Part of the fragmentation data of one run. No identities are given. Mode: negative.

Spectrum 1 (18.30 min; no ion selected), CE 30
59.0154 , 100
109.5779 , 17
112.9931 , 52
127.9996 , 17
130.9679 , 17
133.3512 , 9
135.2025 , 9
136.4956 , 9
136.5549 , 9
142.7354 , 9
146.5554 , 9
150.7527 , 9
154.5714 , 17
156.9831 , 26
160.5435 , 9
162.5012 , 9
167.4280 , 9
173.0214 , 26
173.3528 , 9
174.8294 , 17
174.9503 , 17
174.9928 , 17
178.4440 , 17
180.3250 , 9
202.9865 , 17
217.0150 , 34
283.2673 , 17
339.3068 , 17
340.8028 , 9
340.8713 , 9
341.6585 , 9
347.7068 , 9
348.8441 , 9
350.1577 , 9
350.9292 , 9
364.0088 , 9

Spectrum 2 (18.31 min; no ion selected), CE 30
52.3381 , 18
59.0149 , 100
74.5569 , 27
112.9872 , 27
118.9271 , 18
125.2562 , 9
125.3840 , 9
128.5199 , 9
134.0410 , 18
141.0208 , 27
151.4540 , 9
153.6543 , 9
155.4909 , 9
156.9864 , 53
167.3537 , 9
170.8374 , 18
173.0294 , 27
173.3279 , 9
173.6704 , 9
174.9778 , 36
175.3621 , 9
177.5266 , 9
177.6190 , 9
181.5185 , 9
188.9697 , 18
202.9993 , 27
203.9854 , 18
217.0012 , 27
223.0269 , 18
394.4344 , 9
394.7997 , 9
401.9231 , 9
404.6600 , 9
406.1665 , 9
656.7905 , 18
940.5696 , 18

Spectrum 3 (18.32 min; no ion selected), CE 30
59.0189 , 100
92.9270 , 30
102.9595 , 70
112.9953 , 20
118.9237 , 30
144.5590 , 10
145.2383 , 10
148.3336 , 10
148.7122 , 10
158.9969 , 20
161.0017 , 20
171.4631 , 10
172.8317 , 20
173.0161 , 50
173.3194 , 10
174.9977 , 40
176.3373 , 10
179.4404 , 10
186.2561 , 10
192.4934 , 10
202.9846 , 50
204.2797 , 10
215.5965 , 10
217.0079 , 49
217.5835 , 10
225.6147 , 10
233.3266 , 10
315.9905 , 10
322.8907 , 10
329.4068 , 10
333.1681 , 10
350.9339 , 20
358.1513 , 10
365.4234 , 10
610.7828 , 20
685.6821 , 20

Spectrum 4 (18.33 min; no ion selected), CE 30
59.0170 , 100
60.4771 , 22
112.9953 , 33
123.4394 , 11
127.0007 , 22
132.5690 , 11
136.4809 , 11
141.0143 , 22
141.6015 , 11
144.3533 , 11
154.4650 , 11
158.9969 , 22
161.2509 , 11
161.3963 , 11
163.2701 , 11
165.7097 , 11
170.8495 , 22
172.8317 , 22
173.0099 , 44
174.9905 , 44
175.7654 , 11
177.3322 , 11
182.5880 , 11
188.4603 , 11
203.0039 , 22
217.0012 , 56
217.9901 , 22
245.1663 , 22
300.9373 , 22
343.3600 , 11
345.0043 , 11
349.9799 , 11
350.9531 , 11
362.8111 , 11
366.2595 , 11
792.7138 , 22

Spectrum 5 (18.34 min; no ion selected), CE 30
59.0121 , 100
59.9656 , 23
78.9893 , 23
112.9918 , 23
126.9935 , 23
129.0237 , 23
141.0099 , 23
156.9750 , 46
159.0008 , 23
160.2623 , 12
165.6850 , 12
173.0050 , 46
174.5487 , 12
174.7413 , 12
174.9887 , 23
176.3880 , 12
180.8703 , 23
181.3992 , 12
188.4254 , 12
189.7416 , 12
191.7555 , 12
193.4357 , 12
195.4787 , 12
199.7115 , 12
216.9946 , 46
219.6832 , 12
220.5014 , 12
222.4167 , 12
299.9530 , 23
377.4221 , 12
381.8579 , 12
384.7225 , 12
390.7916 , 12
400.8445 , 12
406.8970 , 12
524.8525 , 23

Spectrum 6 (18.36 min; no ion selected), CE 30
59.0176 , 78
118.9183 , 44
127.0048 , 22
141.0141 , 33
142.9627 , 22
156.9859 , 44
158.9089 , 22
164.8492 , 22
170.8353 , 33
170.9531 , 22
172.8321 , 44
173.0150 , 67
173.5868 , 11
174.9935 , 33
177.9912 , 22
180.8575 , 22
191.4487 , 11
197.6204 , 11
198.3514 , 11
199.4606 , 11
208.5057 , 11
216.9991 , 100
218.6226 , 11
219.5805 , 11
219.7302 , 11
221.3876 , 11
230.6906 , 11
243.5060 , 11
243.6355 , 11
247.5902 , 11
251.4554 , 11
277.8938 , 11
279.8726 , 11
290.9808 , 11
291.9221 , 11
300.8835 , 11

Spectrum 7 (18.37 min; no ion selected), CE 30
59.0160 , 100
101.7203 , 14
124.7317 , 7
127.0114 , 14
128.6853 , 7
129.4920 , 7
136.5623 , 7
138.2865 , 7
140.7729 , 7
145.3605 , 7
147.6319 , 7
148.6350 , 7
156.9836 , 50
168.8241 , 29
170.8286 , 14
173.0149 , 14
174.3310 , 7
174.9848 , 14
177.2475 , 7
177.4250 , 7
188.9736 , 14
196.4459 , 7
198.3075 , 7
202.9924 , 21
217.0114 , 21
333.1446 , 7
334.2795 , 7
338.9664 , 7
344.3930 , 7
347.9448 , 7
360.8098 , 7
363.9468 , 7
367.0025 , 7
382.1674 , 7
385.7448 , 7
398.8646 , 7

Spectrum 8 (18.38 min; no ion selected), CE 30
59.0166 , 100
96.9658 , 16
102.9611 , 16
112.9918 , 16
130.9534 , 16
159.0087 , 16
163.7728 , 8
166.3139 , 8
167.7398 , 8
168.7677 , 8
172.4611 , 8
172.8358 , 16
174.8231 , 24
175.3873 , 8
176.6825 , 8
182.5880 , 8
184.2796 , 8
188.6951 , 8
188.9826 , 16
190.5109 , 8
194.4691 , 8
203.6552 , 8
207.3627 , 8
212.6181 , 8
217.0041 , 55
297.9311 , 8
310.1230 , 8
325.8949 , 8
326.9029 , 16
330.8686 , 8
342.9589 , 8
344.2179 , 8
348.8076 , 8
351.9524 , 8
373.3433 , 8
374.9430 , 16

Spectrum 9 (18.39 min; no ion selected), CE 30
59.0144 , 100
102.9582 , 25
112.9917 , 38
114.9818 , 25
141.0103 , 25
142.9703 , 25
149.5871 , 12
154.7408 , 12
156.9985 , 38
157.6326 , 12
158.4378 , 12
170.8165 , 62
172.3943 , 12
176.7588 , 12
190.3185 , 12
191.4396 , 12
198.7450 , 12
202.9950 , 25
209.2757 , 12
209.6330 , 12
214.4158 , 12
217.0026 , 100
217.2840 , 12
220.6904 , 12
221.4059 , 12
240.9704 , 12
247.2900 , 12
256.8220 , 12
258.0119 , 12
260.1549 , 12
272.8961 , 12
275.2782 , 12
283.3199 , 12
292.9406 , 12
304.7776 , 12
318.9337 , 25

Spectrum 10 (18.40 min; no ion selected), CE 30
59.0133 , 100
59.0254 , 43
112.9785 , 29
118.9228 , 57
137.3636 , 14
142.6521 , 14
152.6267 , 14
154.4963 , 14
156.9807 , 57
159.2770 , 14
160.9861 , 29
161.2351 , 14
162.3075 , 14
173.0353 , 29
174.9848 , 43
176.5479 , 14
178.9018 , 29
183.3081 , 14
217.0030 , 57
227.6285 , 14
230.7188 , 14
234.5576 , 14
236.4165 , 14
250.3912 , 14
250.4412 , 14
291.0873 , 14
294.9401 , 14
298.9946 , 14
304.8974 , 14
307.9280 , 14
311.8903 , 14
316.8804 , 14
330.6609 , 14
340.8713 , 14
347.3306 , 14
418.7999 , 29

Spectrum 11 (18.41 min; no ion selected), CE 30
59.0131 , 90
92.9257 , 36
102.9586 , 72
118.9039 , 36
143.3647 , 18
149.3237 , 18
150.2237 , 18
154.4097 , 18
156.9785 , 54
159.5890 , 18
161.7747 , 18
162.9059 , 36
168.7677 , 18
169.6170 , 18
170.8435 , 54
173.0317 , 36
174.6996 , 18
174.9908 , 54
180.2486 , 18
182.5281 , 18
199.3355 , 18
202.9796 , 54
203.0135 , 36
203.3927 , 18
207.6183 , 18
217.0029 , 100
223.6660 , 18
255.2392 , 36
318.9106 , 36
345.0043 , 36
346.9506 , 36
388.8277 , 18
393.2631 , 18
402.9674 , 18
404.0855 , 18
978.2503 , 36

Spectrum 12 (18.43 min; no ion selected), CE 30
59.0136 , 100
102.9568 , 43
112.9863 , 57
115.0091 , 29
150.6592 , 14
150.7369 , 14
154.3941 , 14
162.1344 , 29
163.2701 , 14
172.5609 , 14
172.8194 , 43
174.5236 , 14
174.9845 , 29
190.2924 , 14
195.4431 , 14
196.4190 , 14
202.9913 , 29
213.5531 , 14
217.0085 , 29
234.6647 , 14
240.5378 , 14
242.3412 , 14
256.6387 , 14
274.5731 , 14
329.1759 , 14
336.0102 , 14
346.9627 , 14
366.8664 , 14
398.8904 , 14
409.9310 , 14
412.4254 , 14
423.9532 , 14
440.8525 , 14
440.9589 , 29
443.6538 , 14
705.6613 , 29

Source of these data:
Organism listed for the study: Drosophila melanogaster
Instrument: Waters Xevo QTofMS
Run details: age: 7 days; organism: Drosophila melanogaster; genotype: wild-type
Title: Metabolomic analysis of lipt2 mutants in drosophila melanogaster
